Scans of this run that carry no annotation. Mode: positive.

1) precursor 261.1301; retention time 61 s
(261.1293,1.000),(149.0119,0.120),(131.0016,0.114),(123.0794,0.042),(112.9903,0.038),(170.0700,0.031)

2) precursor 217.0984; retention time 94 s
(144.0800,1.000),(143.0726,0.152),(187.1226,0.111),(215.0230,0.089),(105.0337,0.068),(155.0596,0.057),(160.9914,0.054)

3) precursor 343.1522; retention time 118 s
(105.0330,1.000),(163.0747,0.803),(164.0780,0.127),(149.0137,0.055)

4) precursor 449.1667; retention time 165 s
(184.0750,1.000),(229.0965,0.897),(183.0909,0.438),(230.0980,0.267),(130.0643,0.245),(185.0779,0.116),(188.0703,0.116),(146.0598,0.066),(159.0888,0.055),(156.0838,0.050)

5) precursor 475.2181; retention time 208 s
(229.0955,1.000),(184.0753,0.396),(183.0909,0.269),(230.0986,0.132),(185.0802,0.102),(156.0811,0.090),(188.0716,0.083),(233.0750,0.083),(130.0659,0.061),(213.1217,0.058)

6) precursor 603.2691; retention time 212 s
(415.1633,1.000),(263.0797,0.670),(245.0693,0.445),(227.0586,0.223),(416.1658,0.211),(264.0828,0.070),(433.1746,0.062),(281.0897,0.045),(246.0732,0.044),(417.1689,0.039)

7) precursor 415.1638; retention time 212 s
(245.0691,1.000),(263.0801,0.770),(227.0579,0.496),(209.0481,0.152),(264.0834,0.100),(246.0740,0.080),(415.1648,0.057),(153.0205,0.041),(281.0919,0.036),(171.0327,0.035)

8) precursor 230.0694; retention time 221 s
(105.0334,1.000),(149.0590,0.518),(197.0115,0.393),(215.0221,0.374),(179.0009,0.337),(160.9904,0.300),(106.0372,0.069),(77.0391,0.068),(150.0628,0.060),(165.9928,0.055)

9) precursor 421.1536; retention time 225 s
(247.0852,1.000),(229.0744,0.663),(149.0585,0.535),(211.0647,0.413),(105.0339,0.208),(233.0775,0.175),(421.1538,0.135),(267.0542,0.110),(179.0010,0.095),(419.2232,0.085)

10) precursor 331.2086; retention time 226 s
(331.2092,1.000),(149.0591,0.421),(105.0331,0.182),(150.0616,0.059),(109.1006,0.050),(329.1927,0.032),(255.1180,0.024),(210.0896,0.023),(181.0884,0.020),(179.0013,0.020)

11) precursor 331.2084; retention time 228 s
(149.0592,1.000),(331.2092,0.752),(105.0333,0.394),(150.0623,0.163),(255.1108,0.111),(227.1154,0.082),(329.1936,0.062),(109.1003,0.053),(149.1001,0.053),(197.0129,0.044)

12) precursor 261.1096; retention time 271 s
(261.1094,1.000),(215.0230,0.170),(197.0114,0.144),(178.9999,0.114),(160.9910,0.112),(105.0326,0.110),(198.0156,0.054),(216.0274,0.053),(180.0038,0.049),(161.9928,0.049)

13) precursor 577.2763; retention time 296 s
(229.0963,1.000),(337.1049,0.541),(188.0706,0.507),(156.0796,0.402),(468.2368,0.299),(222.0907,0.291),(110.0713,0.278),(271.1083,0.263),(261.1088,0.256),(542.2401,0.241)

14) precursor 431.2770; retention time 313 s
(431.2762,1.000),(355.2621,0.080),(261.1091,0.061),(357.2715,0.052),(175.0855,0.050),(411.2118,0.049),(130.0631,0.046),(157.0161,0.046),(121.0641,0.040),(267.0543,0.039)

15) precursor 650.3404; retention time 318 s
(230.1132,1.000),(337.1043,0.260),(231.1153,0.140),(213.0874,0.136),(70.0655,0.069),(133.0603,0.061),(338.1093,0.046),(262.1435,0.043),(308.1508,0.035),(86.0956,0.033)

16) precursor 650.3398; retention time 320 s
(337.1039,1.000),(230.1131,0.690),(502.3245,0.168),(213.0862,0.112),(338.1055,0.107),(231.1156,0.102),(484.3167,0.095),(308.1862,0.085),(262.1449,0.083),(204.1018,0.077)

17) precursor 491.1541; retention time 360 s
(334.0957,1.000),(149.0594,0.931),(105.0334,0.636),(475.1067,0.463),(371.0801,0.212),(215.0225,0.149),(476.1105,0.147),(197.0119,0.133),(335.0982,0.120),(389.0905,0.119)

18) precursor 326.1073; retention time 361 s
(149.0592,1.000),(105.0337,0.843),(199.0442,0.170),(150.0630,0.155),(106.0378,0.080),(303.0699,0.062),(181.0350,0.059),(225.0592,0.056),(163.0247,0.046),(311.0743,0.041)

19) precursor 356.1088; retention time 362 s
(149.0598,1.000),(105.0334,0.524),(215.0224,0.137),(197.0101,0.114),(179.0009,0.093),(160.9913,0.062),(150.0629,0.058),(267.0520,0.053),(285.0627,0.044),(311.0833,0.039)

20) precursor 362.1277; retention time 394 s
(105.0334,1.000),(163.0748,0.727),(106.0363,0.074),(164.0789,0.071),(197.0131,0.043),(179.0020,0.039),(215.0228,0.036)

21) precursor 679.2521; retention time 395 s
(337.1046,1.000),(365.1354,0.723),(338.1070,0.250),(366.1399,0.152),(163.0748,0.033)

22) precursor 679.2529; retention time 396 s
(337.1046,1.000),(365.1359,0.651),(338.1087,0.210),(366.1388,0.159),(163.0740,0.040)

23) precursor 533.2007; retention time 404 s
(163.0750,1.000),(105.0334,0.914),(503.1377,0.887),(399.1114,0.536),(362.1269,0.490),(504.1416,0.292),(521.1475,0.261),(301.1083,0.245),(381.1004,0.228),(164.0780,0.133)

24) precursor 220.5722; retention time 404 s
(105.0331,1.000),(215.0229,0.729),(160.9911,0.567),(197.0119,0.460),(179.0017,0.449),(77.0385,0.183),(184.0040,0.118),(147.9829,0.110),(165.9952,0.109),(198.0161,0.061)

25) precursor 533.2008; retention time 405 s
(163.0750,1.000),(105.0334,0.890),(503.1381,0.825),(399.1116,0.567),(362.1274,0.458),(521.1486,0.324),(504.1412,0.288),(381.1011,0.247),(301.1084,0.237),(400.1146,0.145)

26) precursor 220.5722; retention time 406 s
(105.0338,1.000),(215.0222,0.502),(179.0007,0.353),(160.9906,0.353),(197.0121,0.344),(77.0388,0.173),(95.0496,0.076),(184.0011,0.069),(106.0376,0.064),(165.9940,0.059)

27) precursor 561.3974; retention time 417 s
(561.3973,1.000),(163.0749,0.119),(149.0600,0.105),(558.3381,0.041),(558.8376,0.040),(105.0334,0.031),(559.3522,0.013),(193.0865,0.012),(365.1459,0.010),(164.0791,0.010)

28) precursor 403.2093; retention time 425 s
(403.2090,1.000),(105.0337,0.187),(163.0748,0.156),(401.2379,0.059),(372.2167,0.022),(164.0772,0.020),(255.1187,0.015),(277.1004,0.015),(251.0767,0.012),(97.0656,0.011)

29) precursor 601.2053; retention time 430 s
(601.2044,1.000),(233.0784,0.233),(381.0943,0.216),(479.1679,0.185),(480.1686,0.049),(382.0990,0.048),(341.3044,0.047),(234.0824,0.039),(283.2625,0.036),(265.2522,0.034)

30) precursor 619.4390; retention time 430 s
(619.4397,1.000),(540.0066,0.118),(477.9904,0.048),(558.0182,0.042),(393.9698,0.031),(475.9946,0.029),(455.9879,0.026),(415.9702,0.016),(413.9788,0.016),(331.9530,0.013)

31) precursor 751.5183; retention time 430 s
(751.5184,1.000)

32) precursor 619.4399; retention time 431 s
(619.4401,1.000),(540.0065,0.114),(477.9897,0.042),(558.0174,0.032),(393.9709,0.021),(475.9957,0.019),(455.9868,0.019),(415.9723,0.016),(413.9765,0.012),(331.9547,0.011)

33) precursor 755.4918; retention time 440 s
(755.4920,1.000),(752.5206,0.095),(753.5223,0.029),(751.5193,0.025),(753.4439,0.012)

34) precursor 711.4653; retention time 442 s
(711.4653,1.000),(708.4955,0.140),(709.4983,0.033),(707.4944,0.020),(366.1380,0.008),(385.1761,0.008),(365.1350,0.007),(123.0417,0.006)

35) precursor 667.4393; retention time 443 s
(667.4397,1.000),(664.4690,0.165),(665.4706,0.050),(663.4658,0.018),(355.2796,0.013),(665.3879,0.007),(365.1325,0.007),(337.1034,0.007),(123.0415,0.007),(277.2174,0.005)

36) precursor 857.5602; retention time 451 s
(857.5607,1.000),(854.5954,0.010),(278.2183,0.010),(233.1908,0.009),(853.5899,0.007),(277.2166,0.007),(123.0405,0.005)

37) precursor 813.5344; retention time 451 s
(813.5336,1.000),(810.5649,0.017),(233.1899,0.008),(184.0728,0.007),(278.2222,0.007),(809.5677,0.007),(811.5691,0.005)

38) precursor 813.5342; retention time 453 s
(813.5345,1.000),(810.5634,0.011),(277.2167,0.008),(811.4467,0.007),(411.2012,0.006)

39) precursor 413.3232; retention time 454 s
(413.3233,1.000),(123.0412,0.048),(209.0778,0.047),(223.0939,0.042),(81.0699,0.035),(107.0863,0.032),(181.0804,0.027),(121.1008,0.023),(95.0853,0.022),(386.7356,0.021)

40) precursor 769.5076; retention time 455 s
(769.5078,1.000),(766.5430,0.011),(767.5380,0.006),(209.0772,0.005)

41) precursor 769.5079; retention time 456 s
(769.5082,1.000),(766.5394,0.021),(137.0573,0.016),(123.0405,0.015),(209.0793,0.011),(211.0913,0.010),(283.1134,0.010),(766.4097,0.009),(335.1911,0.009),(253.1058,0.009)

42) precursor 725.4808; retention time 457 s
(725.4811,1.000),(722.5074,0.012),(209.0789,0.010),(123.0412,0.010),(181.0832,0.008),(137.0567,0.008),(253.1026,0.007),(193.0854,0.007),(255.1191,0.007),(369.1532,0.007)

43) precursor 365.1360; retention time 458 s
(365.1364,1.000),(335.1890,0.494),(317.1783,0.413),(174.9887,0.180),(209.0788,0.148),(237.1094,0.100),(116.9723,0.095),(189.0072,0.082),(157.0165,0.076),(303.1854,0.071)

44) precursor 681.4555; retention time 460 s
(681.4548,1.000),(365.1363,0.098),(337.1046,0.054),(366.1379,0.022),(678.4850,0.014),(123.0410,0.013),(679.3630,0.012),(338.1057,0.011),(137.0587,0.008),(209.0762,0.007)

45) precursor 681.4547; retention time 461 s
(681.4560,1.000),(365.1370,0.134),(337.1044,0.063),(366.1400,0.029),(679.3627,0.020),(678.4837,0.020),(338.1098,0.013),(123.0431,0.012),(193.0843,0.011),(341.1521,0.011)

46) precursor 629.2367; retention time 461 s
(629.2357,1.000),(409.1255,0.421),(261.1087,0.385),(277.2139,0.154),(507.2007,0.133),(410.1309,0.096),(262.1121,0.093),(627.3846,0.080),(233.1923,0.080),(407.2031,0.079)

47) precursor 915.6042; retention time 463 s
(915.6026,1.000),(277.2159,0.015),(233.1898,0.011),(912.6438,0.007),(911.6479,0.006),(278.2205,0.005)

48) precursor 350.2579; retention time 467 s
(331.2159,1.000),(112.0275,0.782),(131.0016,0.761),(223.0478,0.693),(149.0122,0.544),(313.2044,0.481),(167.0219,0.244),(295.1954,0.228),(332.2209,0.155),(121.0314,0.155)

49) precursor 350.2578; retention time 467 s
(331.2153,1.000),(112.0282,0.738),(149.0116,0.734),(223.0477,0.582),(131.0022,0.579),(313.2047,0.574),(295.1950,0.372),(99.0206,0.291),(121.0334,0.269),(167.0215,0.147)

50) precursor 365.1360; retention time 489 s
(365.1347,1.000),(337.2058,0.217),(319.1935,0.086),(209.0829,0.081),(363.2050,0.074),(193.0843,0.066),(243.0934,0.065),(307.1503,0.054),(265.1387,0.053),(305.1384,0.052)

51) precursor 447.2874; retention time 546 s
(187.0364,1.000),(445.3631,0.185),(123.0808,0.131),(181.0818,0.100),(445.3303,0.099),(255.1170,0.091),(123.0403,0.083),(99.0450,0.074),(153.0895,0.065),(165.0515,0.063)

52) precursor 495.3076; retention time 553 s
(495.3082,1.000),(181.0834,0.161),(209.0763,0.112),(123.0427,0.104),(195.0993,0.079),(197.0771,0.078),(295.1500,0.076),(193.0846,0.075),(251.1239,0.064),(123.0793,0.060)

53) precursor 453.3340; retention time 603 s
(187.0363,1.000),(453.3341,0.154),(123.0411,0.137),(188.0407,0.109),(209.0788,0.106),(193.0814,0.097),(123.0810,0.066),(137.0567,0.065),(205.0459,0.062),(267.1187,0.059)

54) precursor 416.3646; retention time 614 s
(151.0750,1.000),(416.3647,0.227),(191.1064,0.204),(150.0670,0.199),(152.0799,0.132),(177.0905,0.087),(123.0803,0.041),(205.1220,0.035),(192.1109,0.032)

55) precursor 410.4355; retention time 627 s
(410.4343,1.000),(123.0806,0.106),(228.2335,0.085),(123.1169,0.075),(223.0928,0.073),(193.0810,0.071),(135.1148,0.068),(209.0786,0.067),(163.1107,0.061),(123.0417,0.060)

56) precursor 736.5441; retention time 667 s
(74.0970,1.000),(123.0421,0.139),(137.0568,0.111),(197.0788,0.093),(255.1176,0.092),(329.1519,0.061),(75.0995,0.057),(209.0771,0.056),(237.1079,0.056),(195.0995,0.055)

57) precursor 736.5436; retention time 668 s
(74.0970,1.000),(123.0422,0.088),(209.0783,0.084),(181.0851,0.075),(211.0924,0.073),(323.1448,0.059),(75.1005,0.053),(307.1477,0.053),(283.1147,0.052),(195.1001,0.049)

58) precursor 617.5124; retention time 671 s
(617.5124,1.000),(540.0057,0.114),(123.0419,0.072),(137.0571,0.064),(181.0832,0.062),(614.5546,0.055),(255.1219,0.049),(477.9930,0.048),(337.1629,0.046),(329.1553,0.040)

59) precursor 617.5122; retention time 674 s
(617.5121,1.000),(540.0051,0.096),(123.0415,0.081),(329.1578,0.064),(181.0840,0.058),(197.0779,0.055),(558.0143,0.055),(255.1219,0.053),(614.5566,0.048),(477.9881,0.048)

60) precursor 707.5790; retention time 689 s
(707.5802,1.000),(123.0412,0.047),(365.1339,0.040),(137.0571,0.036),(195.0993,0.036),(641.5090,0.035),(181.0842,0.029),(255.1195,0.028),(705.5651,0.027),(177.0879,0.023)

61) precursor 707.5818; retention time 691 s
(707.5809,1.000),(123.0418,0.038),(365.1365,0.032),(255.1203,0.028),(197.0789,0.027),(237.1112,0.019),(641.5166,0.018),(329.1566,0.018),(195.0994,0.017),(181.0829,0.017)

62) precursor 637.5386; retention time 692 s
(637.5386,1.000),(209.0774,0.032),(195.0988,0.031),(329.1570,0.029),(255.1207,0.029),(181.0844,0.026),(123.0419,0.022),(137.0567,0.021),(295.1538,0.019),(223.0933,0.018)

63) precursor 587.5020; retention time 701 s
(587.5004,1.000),(123.0410,0.280),(283.2638,0.169),(209.0785,0.134),(195.0990,0.113),(181.0815,0.113),(237.1114,0.109),(137.0560,0.108),(197.0776,0.094),(329.1569,0.085)

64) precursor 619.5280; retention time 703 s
(619.5264,1.000),(616.5346,0.081),(540.0070,0.068),(123.0416,0.052),(617.5341,0.042),(329.1563,0.035),(255.1181,0.035),(181.0815,0.030),(339.1826,0.030),(209.0777,0.030)

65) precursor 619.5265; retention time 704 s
(619.5280,1.000),(616.5344,0.074),(123.0412,0.059),(540.0052,0.051),(617.5342,0.044),(181.0818,0.036),(209.0789,0.035),(137.0576,0.030),(477.9852,0.029),(197.0785,0.029)

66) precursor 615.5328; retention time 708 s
(615.5328,1.000),(123.0415,0.128),(309.2782,0.114),(181.0833,0.107),(333.2754,0.106),(137.0563,0.086),(197.0773,0.082),(329.1570,0.071),(253.1053,0.063),(253.1425,0.058)

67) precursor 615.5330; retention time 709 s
(615.5320,1.000),(123.0413,0.215),(181.0831,0.122),(333.2759,0.118),(137.0579,0.109),(195.0968,0.099),(255.1221,0.086),(197.0778,0.085),(309.2779,0.078),(329.1589,0.077)

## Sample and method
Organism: Homo sapiens
Acquired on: maXis
Preparation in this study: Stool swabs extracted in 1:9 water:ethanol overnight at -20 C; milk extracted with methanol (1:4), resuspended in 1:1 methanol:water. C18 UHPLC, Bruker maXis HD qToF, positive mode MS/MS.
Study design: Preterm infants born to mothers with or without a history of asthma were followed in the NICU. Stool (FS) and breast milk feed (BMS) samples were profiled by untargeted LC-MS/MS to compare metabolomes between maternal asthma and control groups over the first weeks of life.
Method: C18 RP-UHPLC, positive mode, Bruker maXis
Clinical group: preterm infant
Material: infant stool
Study: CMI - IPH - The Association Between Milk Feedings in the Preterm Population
